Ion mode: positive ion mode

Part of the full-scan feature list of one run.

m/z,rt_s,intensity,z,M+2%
733.740,1012,1.0e1,-,-
536.512,1013,4.5e1,-,-
658.631,1013,3.9e1,-,-
581.583,1013,3.5e1,-,-
621.429,1013,3.2e1,-,-
597.605,1013,2.6e1,-,-
687.633,1013,1.7e1,-,-
558.499,1013,1.5e1,-,-
591.566,1013,4.5e1,-,-
690.674,1013,3.9e1,-,-
601.540,1013,3.0e1,-,-
542.567,1013,2.9e1,-,-
665.665,1013,2.5e1,-,-
525.512,1013,2.5e1,-,-
541.540,1013,2.3e1,-,-
520.480,1013,2.0e1,-,-
612.639,1013,1.9e1,-,-
668.610,1013,1.9e1,-,-
528.559,1013,1.5e1,-,-
484.478,1013,1.3e1,-,-
552.542,1014,5.4e1,-,-
593.565,1014,4.4e1,-,-
644.609,1014,4.0e1,-,-
609.617,1014,3.5e1,-,-
510.496,1014,3.4e1,-,-
678.672,1014,3.3e1,-,-
575.524,1014,3.0e1,-,-
765.475,1014,1.4e1,-,-
554.563,1014,4.5e1,-,-
704.715,1014,2.5e1,-,-
619.445,1014,2.0e1,-,-
102.087,1014,1.7e1,-,-
693.691,1014,1.7e1,-,-
595.593,1015,4.6e1,-,-
565.546,1015,3.0e1,-,-
617.563,1015,2.9e1,-,-
621.437,1015,2.9e1,-,-
710.658,1015,2.2e1,-,-
186.148,1015,1.8e1,-,-
457.292,1015,1.4e1,-,-
273.170,1015,4.5e1,-,-
441.301,1015,4.1e1,-,-
598.511,1015,3.1e1,-,-
537.513,1015,2.3e1,-,-
625.651,1015,2.0e1,-,-
506.469,1015,1.9e1,-,-
714.704,1015,1.7e1,-,-
559.377,1015,1.7e1,-,-
498.912,1015,1.5e1,-,-
486.495,1015,1.2e1,-,-
427.288,1016,5.1e1,-,-
550.179,1016,4.1e1,-,-
443.334,1016,3.7e1,-,-
672.641,1016,3.2e1,-,-
564.198,1016,2.4e1,-,-
744.725,1016,2.1e1,-,-
740.689,1016,1.8e1,-,-
518.477,1016,1.7e1,-,-
770.737,1016,1.5e1,-,-
646.627,1016,5.4e1,1,-
628.568,1016,3.1e1,-,-
197.970,1016,1.5e1,-,-
540.156,1016,1.3e1,-,-
661.636,1017,2.8e1,-,-
626.544,1017,2.5e1,-,-
599.522,1017,1.9e1,-,-
508.942,1017,1.1e1,-,-
566.885,1017,1.1e1,-,-
630.590,1017,4.4e1,-,-
614.570,1017,3.5e1,-,-
605.582,1017,3.5e1,-,-
539.533,1017,2.7e1,-,-
555.566,1017,2.3e1,-,-
149.025,1017,2.0e1,-,-
593.580,1018,4.5e1,-,-
144.983,1018,4.4e1,-,-
690.679,1018,4.2e1,-,-
635.622,1018,3.3e1,-,-
546.499,1018,2.9e1,-,-
639.653,1018,2.6e1,-,-
677.685,1018,2.6e1,-,-
569.589,1018,2.2e1,-,-
506.458,1018,1.7e1,-,-
326.876,1018,1.5e1,-,-
136.022,1018,1.4e1,-,-
497.489,1018,1.3e1,-,-
392.292,1018,1.0e1,-,-
588.533,1018,4.2e1,-,-
567.560,1018,4.2e1,-,-
626.657,1018,2.2e1,-,-
641.580,1018,1.9e1,-,-
662.664,1019,4.6e1,-,-
574.531,1019,3.7e1,-,-
633.605,1019,3.7e1,-,-
601.533,1019,3.6e1,-,-
672.634,1019,3.6e1,-,-
393.293,1019,3.3e1,-,-
391.278,1019,2.8e1,-,-
704.707,1019,2.7e1,-,-
496.480,1019,2.5e1,-,-
651.661,1019,2.4e1,-,-
217.105,1019,2.2e1,-,-
482.450,1019,1.9e1,-,-
105.956,1019,1.1e1,-,-
617.578,1019,3.2e1,-,-
613.537,1019,2.2e1,-,-
496.485,1019,2.2e1,-,-
124.089,1019,1.5e1,-,-
692.693,1020,4.2e1,-,-
563.518,1020,3.9e1,-,-
427.284,1020,3.8e1,-,-
575.524,1020,2.6e1,-,-
355.277,1020,2.2e1,-,-
589.541,1020,4.5e1,-,-
575.537,1020,3.0e1,-,-
695.698,1020,1.6e1,-,-
707.173,1021,1.9e1,-,-
571.488,1021,1.8e1,-,-
498.505,1021,1.7e1,-,-
112.086,1021,1.7e1,-,-
745.721,1021,1.2e1,-,-
443.327,1022,3.5e1,-,-
182.191,1022,3.3e1,-,-
548.508,1022,3.2e1,-,-
653.676,1022,2.0e1,-,-
513.524,1022,1.0e1,-,-
538.530,1022,5.1e1,-,-
554.556,1022,4.3e1,-,-
520.487,1022,3.2e1,-,-
647.636,1022,3.0e1,-,-
682.634,1022,2.8e1,-,-
613.520,1022,2.2e1,-,-
754.715,1022,1.8e1,-,-
707.723,1022,1.6e1,-,-
593.398,1023,3.6e1,-,-
587.515,1023,2.5e1,-,-
714.687,1023,2.4e1,-,-
542.555,1023,2.3e1,-,-
304.306,1023,2.0e1,-,-
533.469,1023,1.9e1,-,-
102.094,1023,1.1e1,-,-
652.677,1023,5.1e1,-,-
615.556,1023,3.8e1,-,-
226.181,1023,3.8e1,-,-
614.550,1023,3.5e1,-,-
374.306,1023,3.0e1,-,-
821.539,1023,2.7e1,-,-
391.285,1023,2.6e1,-,-
149.028,1023,1.1e1,-,-
621.446,1024,4.4e1,-,-
540.547,1024,4.4e1,-,-
522.491,1024,3.3e1,-,-
729.712,1024,1.6e1,-,-
705.509,1024,1.2e1,-,-
684.634,1024,2.5e1,-,-
549.516,1024,2.4e1,-,-
543.456,1024,1.9e1,-,-
597.482,1024,1.5e1,-,-
530.833,1024,1.2e1,-,-
628.581,1025,3.5e1,-,-
663.652,1025,3.4e1,-,-
657.600,1025,3.2e1,-,-
539.530,1025,2.7e1,-,-
684.622,1025,2.5e1,-,-
510.493,1025,2.4e1,-,-
515.352,1025,1.7e1,-,-
619.593,1025,4.7e1,-,-
617.565,1025,3.9e1,-,-
487.351,1025,3.3e1,-,-
102.128,1025,3.2e1,-,-
718.705,1025,3.2e1,-,-
720.727,1025,3.0e1,-,-
186.146,1025,1.8e1,-,-
507.461,1025,1.7e1,-,-
690.679,1026,5.4e1,-,-
649.624,1026,5.2e1,-,-
647.626,1026,4.9e1,-,-
553.545,1026,4.4e1,-,-
706.716,1026,4.3e1,-,-
700.671,1026,4.0e1,-,-
577.549,1026,3.9e1,-,-
645.601,1026,3.6e1,-,-
414.269,1026,2.9e1,-,-
659.629,1026,2.7e1,-,-
454.432,1026,1.7e1,-,-
773.809,1026,1.6e1,-,-
672.644,1026,4.8e1,-,-
512.514,1026,3.8e1,-,-
531.400,1026,3.5e1,-,-
665.677,1026,3.4e1,-,-
541.550,1026,3.0e1,-,-
627.559,1026,2.9e1,-,-
527.532,1026,2.3e1,-,-
545.484,1026,2.3e1,-,-
757.739,1026,1.4e1,-,-
603.410,1026,1.3e1,-,-
548.513,1027,5.4e1,-,-
593.585,1027,4.8e1,-,-
614.552,1027,4.7e1,-,-
539.538,1027,3.4e1,-,-
229.144,1027,3.2e1,-,-
401.935,1027,2.9e1,-,-
732.741,1027,2.9e1,-,-
639.660,1027,2.9e1,-,-
573.515,1027,2.8e1,-,-
197.974,1027,2.0e1,-,-
508.945,1027,1.6e1,-,-
529.367,1027,1.5e1,-,-
859.605,1027,4.4e1,-,-
629.568,1027,4.1e1,-,-
642.595,1027,4.1e1,-,-
469.919,1027,4.0e1,-,-
498.498,1027,2.9e1,-,-
586.518,1027,2.8e1,-,-
547.501,1027,2.6e1,-,-
533.482,1027,1.9e1,-,-
488.372,1027,1.5e1,-,-
465.411,1027,1.3e1,-,-
588.539,1028,5.4e1,-,-
583.594,1028,5.3e1,-,-
525.511,1028,2.9e1,-,-
605.896,1028,2.5e1,-,-
112.089,1028,2.0e1,-,-
536.514,1028,5.4e1,-,-
690.670,1028,5.3e1,-,-
718.724,1028,3.6e1,-,-
575.522,1028,3.6e1,-,-
668.608,1028,3.6e1,-,-
498.907,1028,2.3e1,-,-
611.487,1028,2.2e1,-,-
687.661,1028,2.2e1,-,-
555.570,1028,2.0e1,-,-
519.459,1028,1.6e1,-,-
778.619,1028,1.2e1,-,-
490.436,1028,1.1e1,-,-
688.671,1029,5.2e1,-,-
635.638,1029,3.6e1,-,-
487.361,1029,3.4e1,-,-
508.484,1029,3.4e1,-,-
546.498,1029,3.3e1,-,-
217.106,1029,2.3e1,-,-
393.307,1029,1.8e1,-,-
257.136,1029,1.8e1,-,-
685.649,1029,1.7e1,-,-
529.559,1029,1.5e1,-,-
472.490,1029,1.4e1,-,-
600.537,1029,4.1e1,-,-
626.554,1029,3.4e1,-,-
728.704,1029,2.8e1,-,-
186.150,1029,2.2e1,-,-
703.677,1029,1.8e1,-,-
365.886,1029,1.7e1,-,-
144.986,1030,5.5e1,-,-
565.539,1030,4.6e1,-,-
304.975,1030,4.0e1,-,-
704.686,1030,3.9e1,-,-
537.515,1030,3.6e1,-,-
716.691,1030,3.4e1,-,-
535.486,1030,3.4e1,-,-
625.634,1030,2.9e1,-,-
515.363,1030,2.3e1,-,-
492.454,1030,1.8e1,-,-
595.588,1030,5.0e1,-,-
603.564,1030,4.7e1,-,-
707.698,1030,2.6e1,-,-
802.790,1030,2.0e1,-,-
597.495,1030,2.0e1,-,-
577.538,1031,4.6e1,-,-
661.635,1031,3.3e1,-,-
558.502,1031,2.4e1,-,-
518.463,1031,2.3e1,-,-
741.878,1031,1.8e1,-,-
124.085,1031,1.3e1,-,-
677.669,1031,4.0e1,-,-
656.615,1031,4.0e1,-,-
645.596,1031,3.8e1,-,-
549.508,1031,3.8e1,-,-
229.140,1031,3.6e1,-,-
675.650,1031,3.2e1,-,-
598.627,1031,2.9e1,-,-
717.696,1031,2.8e1,-,-
326.879,1031,2.6e1,-,-
537.906,1031,2.5e1,-,-
103.958,1031,2.0e1,-,-
523.491,1031,1.8e1,-,-
259.151,1031,1.5e1,-,-
136.023,1031,1.0e1,-,-
635.620,1032,4.6e1,-,-
611.624,1032,3.7e1,-,-
575.415,1032,3.4e1,-,-
641.555,1032,2.9e1,-,-
523.503,1032,2.6e1,-,-
657.610,1032,2.5e1,-,-
543.470,1032,2.3e1,-,-
521.485,1032,2.3e1,-,-
508.935,1032,2.2e1,-,-
511.499,1032,2.1e1,-,-
301.151,1032,1.8e1,-,-
686.641,1032,4.5e1,-,-
702.666,1032,4.4e1,-,-
643.591,1032,3.5e1,-,-
498.896,1032,3.1e1,-,-
734.768,1032,3.1e1,-,-
627.562,1032,3.1e1,-,-
860.618,1032,3.1e1,-,-
575.405,1032,2.8e1,-,-
671.626,1032,2.4e1,-,-
773.794,1032,2.3e1,-,-
544.483,1032,2.2e1,-,-
579.566,1033,4.9e1,-,-
526.528,1033,4.4e1,-,-
355.282,1033,4.1e1,-,-
684.635,1033,4.0e1,-,-
556.588,1033,2.7e1,-,-
542.568,1033,2.3e1,-,-
527.541,1033,1.7e1,-,-
591.558,1034,4.8e1,-,-
631.587,1034,4.6e1,-,-
625.647,1034,3.9e1,-,-
619.440,1034,2.7e1,-,-
681.700,1034,1.9e1,-,-
275.169,1034,1.7e1,-,-
501.861,1034,1.4e1,-,-
672.632,1034,5.1e1,-,-
581.571,1034,5.0e1,-,-
704.691,1034,4.9e1,-,-
541.555,1034,2.1e1,-,-
740.726,1034,1.7e1,-,-
112.087,1034,1.7e1,-,-
478.442,1034,1.3e1,-,-
469.923,1035,5.1e1,-,-
535.506,1035,3.0e1,-,-
368.391,1035,2.0e1,-,-
487.365,1035,5.2e1,-,-
642.591,1035,5.1e1,-,-
524.514,1035,4.9e1,-,-
522.497,1035,4.8e1,-,-
560.516,1035,4.5e1,-,-
496.478,1035,3.0e1,-,-
744.741,1035,2.7e1,-,-
532.378,1035,1.3e1,-,-
600.532,1036,4.5e1,-,-
670.622,1036,4.0e1,-,-
563.521,1036,3.9e1,-,-
726.682,1036,2.3e1,-,-
743.501,1036,1.8e1,-,-
355.277,1036,4.6e1,-,-
689.655,1036,3.9e1,-,-
645.614,1036,3.3e1,-,-
655.598,1036,3.1e1,-,-
530.837,1036,2.6e1,-,-
613.535,1036,2.6e1,-,-
634.863,1036,2.4e1,-,-
545.477,1036,1.9e1,-,-
124.089,1036,1.9e1,-,-
673.877,1036,1.8e1,-,-
470.466,1036,1.7e1,-,-
615.550,1037,4.4e1,-,-
603.553,1037,4.2e1,-,-
553.554,1037,3.4e1,-,-
525.515,1037,3.1e1,-,-
673.638,1037,3.1e1,-,-
691.693,1037,3.1e1,-,-
640.678,1037,2.1e1,-,-
717.690,1037,2.0e1,-,-
695.728,1037,1.9e1,-,-
694.501,1037,5.0e1,1,-
526.536,1037,4.4e1,-,-
498.899,1037,4.0e1,-,-
656.605,1037,3.8e1,-,-
401.938,1037,3.1e1,-,-
488.375,1037,2.4e1,-,-
634.884,1037,2.3e1,-,-
555.442,1037,2.1e1,-,-
713.649,1037,1.8e1,-,-
528.550,1037,1.7e1,-,-
500.518,1037,1.6e1,-,-
147.935,1037,1.0e1,-,-
567.566,1038,4.6e1,-,-
615.559,1038,3.9e1,-,-
546.490,1038,3.3e1,-,-
531.381,1038,3.2e1,-,-
523.505,1038,2.2e1,-,-
555.579,1038,2.0e1,-,-
768.726,1038,1.4e1,-,-
680.464,1038,1.3e1,-,-
692.687,1038,5.4e1,1,-
601.540,1038,4.2e1,-,-
217.104,1038,2.5e1,-,-
393.301,1038,2.0e1,-,-
729.692,1038,1.6e1,-,-
259.150,1038,1.4e1,-,-
665.673,1039,3.7e1,-,-
685.648,1039,2.3e1,-,-
758.732,1039,2.0e1,-,-
673.901,1039,1.8e1,-,-
741.884,1039,1.4e1,-,-
408.353,1039,1.2e1,-,-
624.644,1039,5.3e1,-,-
628.569,1039,5.0e1,-,-
